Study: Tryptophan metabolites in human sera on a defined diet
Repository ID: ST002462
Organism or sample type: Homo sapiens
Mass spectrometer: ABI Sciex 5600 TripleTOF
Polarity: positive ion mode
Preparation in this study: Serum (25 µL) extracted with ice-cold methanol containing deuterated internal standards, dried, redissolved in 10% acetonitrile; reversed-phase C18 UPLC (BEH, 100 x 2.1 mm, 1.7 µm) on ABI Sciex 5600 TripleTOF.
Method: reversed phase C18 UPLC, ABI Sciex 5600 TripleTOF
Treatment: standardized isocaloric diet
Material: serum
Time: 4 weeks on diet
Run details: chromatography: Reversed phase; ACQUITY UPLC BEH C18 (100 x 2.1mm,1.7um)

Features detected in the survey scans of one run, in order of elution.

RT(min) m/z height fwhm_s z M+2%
17.48 151.161 3.7e2 14 - -
17.48 123.127 3.4e2 16 - -
17.48 109.110 3.2e2 14 - -
17.48 137.144 2.9e2 16 - -
17.48 191.197 2.8e2 12 - -
17.48 366.273 2.6e2 14 - -
17.48 371.402 2.2e2 18 - -
17.48 121.112 2.1e2 18 - -
17.48 135.128 2.1e2 18 - -
17.48 111.129 2.0e2 16 - -
17.48 125.144 1.8e2 14 - -
17.48 81.077 1.6e2 16 - -
17.48 107.094 1.4e2 16 - -
17.48 111.089 1.1e2 23 - -
17.48 97.071 6.8e1 18 - -
17.52 139.124 1.2e2 21 - -
17.52 181.178 1.1e2 21 - -
17.52 311.186 9.7e1 14 - -
17.60 219.232 3.6e2 11 - -
17.60 394.340 2.0e2 16 - -
17.60 496.394 1.9e2 14 - -
17.60 199.189 1.1e2 18 - -
17.60 401.386 7.2e1 18 - -
17.60 367.337 6.4e1 21 - -
17.63 108.089 2.6e2 25 - -
17.63 53.016 2.5e2 23 - -
17.63 80.055 2.4e2 21 - -
17.63 217.127 1.7e2 16 - -
17.63 69.049 1.1e2 18 - -
17.63 301.175 1.0e2 30 - -
17.63 415.318 9.1e1 16 - -
17.63 171.118 8.5e1 23 - -
17.63 242.310 8.3e1 21 - -
17.67 478.385 8.0e2 14 1 -
17.67 384.870 3.1e2 14 - -
17.67 390.820 3.0e2 21 1 -
17.67 337.205 2.9e2 9 1 68
17.67 447.435 2.7e2 23 - -
17.67 319.230 2.4e2 9 - -
17.67 261.175 2.3e2 14 - -
17.67 305.189 2.3e2 9 - -
17.67 451.355 2.1e2 7 - -
17.67 355.327 1.9e2 7 - -
17.67 385.381 1.8e2 28 - -
17.67 398.388 1.7e2 11 - -
17.67 256.290 1.6e2 7 - -
17.67 436.395 1.5e2 9 - -
17.67 448.439 1.4e2 16 - -
17.67 349.224 1.4e2 18 - -
17.67 383.336 1.3e2 9 - -
17.67 419.364 1.2e2 30 - -
17.67 431.437 1.2e2 11 - -
17.67 371.860 1.2e2 18 2 -
17.67 167.086 1.1e2 16 - -
17.67 363.341 1.1e2 11 - -
17.67 396.370 9.6e1 7 - -
17.67 280.293 8.1e1 16 - -
17.71 313.308 3.0e2 11 - -
17.71 125.108 1.2e2 30 - -
17.71 130.062 9.3e1 16 - -
17.71 136.073 8.6e1 23 - -
17.71 412.826 6.5e1 18 - -
17.75 185.134 5.0e1 21 - -
17.79 67.033 4.4e2 23 - -
17.79 52.021 2.6e2 18 - -
17.79 55.045 2.5e2 12 - -
17.79 284.819 7.8e1 14 - -
17.79 51.013 6.1e1 37 - -
17.79 336.165 5.5e1 16 - -
17.79 53.847 5.5e1 23 - -
17.79 118.133 4.5e1 32 - -
17.83 353.843 2.8e2 12 - -
17.83 353.339 2.7e2 18 - -
17.83 160.633 2.6e2 11 - -
17.83 287.288 2.6e2 14 - -
17.83 136.124 1.7e2 21 - -
17.83 198.204 1.5e2 14 - -
17.83 241.273 1.4e2 14 - -
17.83 173.096 1.3e2 21 - -
17.83 416.325 1.2e2 11 - -
17.83 137.145 1.2e2 21 - -
17.83 303.251 1.2e2 18 - -
17.83 391.819 1.2e2 18 - -
17.83 124.975 1.2e2 21 - -
17.83 407.796 1.0e2 18 - -
17.83 403.364 7.9e1 9 - -
17.83 327.239 7.9e1 30 - -
17.83 234.112 6.0e1 14 - -
17.83 378.372 5.8e1 23 - -
17.83 286.978 5.0e1 11 - -
17.86 122.107 7.6e2 23 - -
17.86 54.036 9.9e1 60 - -
17.86 69.999 4.4e1 25 - -
17.90 248.271 7.0e2 14 - -
17.90 270.307 4.2e2 14 - -
17.90 264.297 3.2e2 9 - -
17.90 149.146 2.6e2 11 - -
17.90 212.222 2.5e2 11 - -
17.90 250.204 2.4e2 14 - -
17.90 400.814 2.3e2 28 - -
17.90 480.397 2.3e2 18 - -
17.90 236.191 2.1e2 25 - -
17.90 156.151 1.6e2 9 - -
17.90 223.191 1.3e2 21 - -
17.90 239.260 1.2e2 23 - -
17.90 220.202 1.1e2 23 - -
17.94 371.270 3.3e1 32 - -
18.02 358.684 6.1e2 9 - -
18.02 221.177 2.1e2 23 - -
18.02 235.193 1.6e2 14 - -
18.02 167.086 1.1e2 30 - -
18.02 229.239 9.6e1 18 - -
18.02 257.200 7.4e1 21 - -
18.02 167.124 6.5e1 18 - -
18.06 371.860 2.7e2 7 - -
18.06 371.360 2.6e2 37 - -
18.06 380.295 2.2e2 11 - -
18.06 413.370 1.8e2 16 - -
18.06 167.051 1.2e2 23 - -
18.06 367.342 9.9e1 11 - -
18.06 475.433 8.4e1 7 - -
18.06 430.367 5.4e1 12 - -
18.09 177.145 4.0e2 12 - -
18.09 214.202 2.7e2 12 - -
18.09 352.331 1.8e2 34 - -
18.09 394.337 1.4e2 12 - -
18.09 411.818 6.5e1 14 - -
18.09 234.114 3.3e1 14 - -
18.13 427.296 1.4e2 9 - -
18.13 496.475 6.4e1 18 - -
18.17 52.021 2.9e2 76 - -
18.17 300.177 6.6e1 46 - -
18.17 92.955 5.6e1 30 - -
18.17 126.971 5.1e1 9 - -
18.17 226.203 4.9e1 30 - -
18.17 67.046 4.8e1 32 - -
18.21 457.403 2.1e2 11 - -
18.21 359.335 5.0e1 23 - -
18.25 308.329 6.6e2 11 - -
18.25 371.307 6.4e2 34 - -
18.25 353.337 1.9e2 21 - -
18.25 367.380 9.5e1 18 - -
18.25 407.797 9.0e1 23 - -
18.25 397.378 8.3e1 21 - -
18.25 92.975 7.5e1 21 - -
18.25 287.265 7.3e1 11 - -
18.25 430.354 7.1e1 18 - -
18.25 103.963 5.2e1 23 - -
18.25 301.271 4.9e1 32 - -
18.25 102.099 3.2e1 28 - -
18.29 487.416 1.6e2 9 - -
18.29 496.403 7.9e1 9 - -
18.29 92.700 6.2e1 18 - -
18.32 264.297 4.0e2 23 - -
18.32 319.299 2.3e2 16 - -
18.32 150.142 1.2e2 69 - -
18.32 372.363 5.4e1 16 - -
18.32 92.921 4.6e1 28 - -
18.32 382.293 3.9e1 18 - -
18.36 371.809 2.3e2 32 - -
18.36 342.240 1.8e2 44 2 -
18.36 447.383 1.4e2 16 - -
18.36 400.806 1.3e2 44 - -
18.36 315.291 1.2e2 41 - -
18.36 381.293 8.6e1 30 - -
18.36 449.415 8.5e1 7 - -
18.36 308.280 8.5e1 28 - -
18.36 417.338 6.4e1 28 - -
18.36 164.160 4.4e1 16 - -
18.40 339.200 2.1e2 16 - -
18.40 151.126 1.4e2 14 - -
18.40 465.399 1.1e2 21 - -
18.40 352.833 8.3e1 34 - -
18.40 81.076 4.9e1 18 - -
18.40 107.094 4.0e1 14 - -
18.40 249.135 2.1e1 21 - -
18.44 337.204 5.4e2 16 - -
18.44 211.191 4.7e2 9 - -
18.44 325.247 4.2e2 11 - -
18.44 197.173 3.9e2 9 - -
18.44 225.208 3.8e2 12 - -
18.44 193.177 3.8e2 11 - -
18.44 179.160 3.6e2 14 - -
18.44 207.195 3.2e2 9 - -
18.44 185.172 3.2e2 12 - -
18.44 183.155 2.8e2 11 - -
18.44 199.189 2.5e2 11 - -
18.44 125.143 2.5e2 11 - -
18.44 111.126 2.5e2 9 - -
18.44 303.261 2.5e2 14 - -
18.44 357.341 2.0e2 12 1 -
18.44 97.108 2.0e2 9 - -
18.44 169.138 1.9e2 11 - -
18.44 175.165 1.9e2 18 - -
18.44 167.159 1.8e2 11 - -
18.44 161.147 1.8e2 9 - -
18.44 153.178 1.7e2 9 - -
18.44 149.146 1.4e2 14 - -
18.44 153.142 1.2e2 12 - -
18.44 139.124 1.1e2 21 - -
18.44 95.093 1.1e2 12 - -
18.44 165.179 1.0e2 11 - -
18.44 92.715 7.5e1 37 - -
18.44 113.142 6.2e1 34 - -
18.44 137.108 5.0e1 14 - -
18.48 171.154 2.9e2 11 - -
18.48 165.143 2.6e2 11 - -
18.48 322.299 2.2e2 16 - -
18.48 181.176 1.9e2 14 - -
18.48 391.378 1.2e2 53 2 -
18.48 155.121 1.2e2 21 - -
18.48 109.110 1.2e2 18 - -
18.48 135.128 1.0e2 14 - -
18.48 123.127 9.0e1 23 - -
18.48 469.419 7.7e1 25 - -
18.48 380.794 6.7e1 30 - -
18.48 125.105 5.6e1 37 - -
18.48 123.091 4.7e1 41 - -
18.52 384.342 1.1e2 9 - -
18.52 139.086 2.8e1 14 - -
18.55 393.338 9.0e1 41 - -
18.55 236.194 8.0e1 16 - -
18.59 467.426 8.1e1 16 - -
18.59 69.998 5.1e1 18 - -
18.63 407.797 1.3e2 21 - -
18.63 378.370 8.3e1 28 2 -
18.63 313.183 7.9e1 18 - -
18.63 436.393 7.7e1 32 - -
18.63 494.419 7.0e1 14 - -
18.63 284.323 7.0e1 14 - -
18.63 199.115 6.6e1 25 - -
18.63 215.149 5.7e1 64 - -
18.63 105.962 3.6e1 21 - -
18.63 229.168 3.5e1 28 - -
18.63 149.106 3.3e1 37 - -
18.63 153.070 2.6e1 28 - -
18.63 179.124 2.5e1 18 - -
18.67 457.400 1.8e2 14 - -
18.67 413.370 1.3e2 11 - -
18.67 487.415 9.0e1 28 - -
18.67 220.202 6.1e1 21 - -
18.71 308.328 6.3e2 16 1 -
18.71 385.374 1.2e2 11 - -
18.71 219.197 9.9e1 71 - -
18.71 178.177 5.4e1 67 - -
18.71 301.174 5.3e1 23 - -
18.71 279.124 5.0e1 25 - -
18.71 270.305 4.2e1 21 - -
18.71 285.310 3.5e1 16 - -
18.71 88.118 3.0e1 25 - -
18.71 150.039 2.3e1 14 - -
18.78 67.033 4.8e2 11 - -
18.78 55.045 2.9e2 11 - -
18.78 108.089 2.9e2 48 - -
18.78 54.036 1.1e2 11 - -
18.78 419.367 9.9e1 28 - -
18.78 415.315 7.9e1 25 - -
18.78 495.463 7.8e1 23 - -
18.78 408.299 7.3e1 32 - -
18.78 406.795 6.0e1 37 - -
18.78 242.144 4.9e1 23 - -
18.78 194.137 4.2e1 16 - -
18.78 158.169 3.7e1 32 - -
18.86 261.175 1.5e2 41 - -
18.86 195.122 1.3e2 25 - -
18.86 256.255 6.7e1 18 - -
18.86 221.175 5.7e1 32 - -
18.86 384.871 5.6e1 28 - -
18.86 355.323 5.4e1 23 - -
18.86 405.376 5.2e1 18 - -
18.86 393.256 4.9e1 14 - -
18.86 153.105 4.4e1 37 - -
18.94 390.818 3.1e2 46 - -
18.94 217.127 1.8e2 60 - -
18.94 410.810 1.6e2 23 - -
18.94 429.421 1.6e2 78 - -
18.94 430.427 1.2e2 78 - -
18.94 123.110 1.1e2 23 - -
18.94 415.321 7.3e1 14 - -
18.94 356.336 6.7e1 30 - -
18.94 235.195 6.3e1 32 - -
18.94 196.125 5.8e1 16 - -
18.94 99.976 5.7e1 62 - -
18.94 315.212 4.1e1 37 - -
18.94 386.810 4.0e1 11 - -
18.94 149.145 3.0e1 30 - -
18.98 478.385 7.9e2 23 1 -
18.98 319.230 4.4e2 9 - -
18.98 412.823 1.7e2 23 - -
18.98 391.820 1.6e2 37 - -
18.98 425.328 1.5e2 9 - -
18.98 341.132 1.4e2 16 - -
18.98 441.348 9.2e1 23 - -
18.98 236.191 8.6e1 39 - -
18.98 404.325 7.1e1 18 - -
18.98 473.396 6.8e1 14 - -
18.98 314.282 6.5e1 18 - -
18.98 283.205 6.4e1 12 - -
18.98 306.192 4.6e1 28 - -
18.98 111.126 4.5e1 30 - -
18.98 241.275 3.9e1 23 - -
19.01 392.332 2.3e2 32 - -
19.01 313.179 5.8e1 18 - -
19.01 299.328 5.6e1 16 - -
19.01 488.416 5.1e1 21 - -
19.05 431.435 2.2e2 14 1 -
19.05 362.344 1.7e2 11 - -
19.05 406.339 1.5e2 18 - -
19.05 368.361 9.8e1 12 - -
19.09 209.175 6.6e2 9 1 -
19.09 296.327 3.9e2 16 1 -
19.09 211.191 3.6e2 9 - -
19.09 191.162 3.4e2 9 - -
19.09 208.190 3.2e2 18 - -
19.09 173.149 3.0e2 9 - -
19.09 193.178 2.9e2 9 - -
19.09 250.204 2.7e2 14 1 -
19.09 244.216 2.7e2 11 1 -
19.09 221.197 2.5e2 11 - -
19.09 198.205 2.3e2 9 - -
19.09 351.324 2.2e2 21 - -
19.09 175.165 1.9e2 9 - -
19.09 266.201 1.8e2 11 - -
19.09 163.164 1.4e2 14 - -
19.09 308.329 1.2e2 16 - -
19.09 411.313 8.2e1 23 - -
19.09 279.262 7.9e1 46 - -
19.09 144.010 7.5e1 34 - -
19.09 147.129 7.3e1 18 - -
19.09 81.075 6.4e1 18 - -
19.09 185.095 5.9e1 18 - -
19.09 214.203 5.4e1 21 - -
19.09 107.094 4.7e1 18 - -
19.09 113.043 3.9e1 16 - -
19.09 121.111 3.6e1 16 - -
19.09 311.181 3.6e1 16 - -
19.09 90.984 2.4e1 25 - -
19.13 370.300 6.8e2 18 2 -
19.13 411.818 4.8e2 21 2 -
19.13 262.280 1.9e2 23 - -
19.13 424.827 1.8e2 21 1 -
19.13 424.322 1.8e2 14 - -
19.13 423.820 1.2e2 21 - -
19.13 379.793 1.1e2 14 - -
19.13 409.802 1.1e2 9 - -
19.13 403.822 1.1e2 21 - -
19.13 378.365 6.9e1 21 - -
19.13 480.397 5.8e1 16 - -
19.17 114.101 1.6e2 87 - -
19.17 362.311 1.1e2 18 - -
19.17 380.288 6.7e1 23 - -
19.17 125.102 5.0e1 18 - -
19.17 277.245 4.1e1 16 - -
19.17 144.078 3.0e1 37 - -
19.17 161.148 2.5e1 23 - -
19.17 52.008 2.3e1 30 - -
19.21 95.092 8.8e1 23 - -
19.24 126.971 1.3e2 23 - -
19.24 125.975 6.2e1 39 - -
19.24 139.123 6.0e1 62 - -
19.32 74.065 5.6e1 30 - -
19.32 178.140 2.7e1 23 - -
19.36 371.399 6.1e2 11 - -
19.36 104.017 5.6e2 23 - -
19.36 130.019 5.3e2 14 - -
19.36 124.098 4.6e2 14 - -
19.36 335.161 4.1e2 14 - -
19.36 173.095 3.1e2 11 - -
19.36 116.986 2.9e2 25 - -
19.36 343.824 2.8e2 23 - -
19.36 305.190 2.6e2 62 - -
19.36 117.968 2.2e2 11 - -
19.36 140.082 2.1e2 11 - -
19.36 130.062 1.9e2 37 - -
19.36 147.038 1.8e2 11 - -
19.36 205.106 1.4e2 11 - -
19.36 110.069 1.2e2 11 - -
19.36 137.977 1.2e2 11 - -
19.36 105.962 1.2e2 9 - -
19.36 108.970 1.0e2 11 - -
19.36 180.009 1.0e2 14 - -
19.36 93.078 9.7e1 14 - -
19.36 153.140 9.3e1 11 - -
19.36 145.968 9.1e1 12 - -
19.36 132.074 8.7e1 7 - -
19.36 97.073 7.4e1 11 - -
19.36 188.072 6.9e1 51 - -
19.36 150.042 6.2e1 23 - -
19.36 102.962 3.1e1 18 - -
19.40 88.020 2.9e1 32 - -
19.40 62.985 2.2e1 18 - -
19.44 95.960 4.6e1 18 - -
19.44 163.127 2.7e1 18 - -
19.44 157.098 2.7e1 23 - -
19.44 88.988 2.2e1 32 - -
19.44 162.066 2.0e1 14 - -
19.47 99.977 8.6e1 30 - -
19.47 171.117 5.4e1 9 - -
19.47 258.915 3.9e1 14 - -
19.47 153.104 2.8e1 14 - -
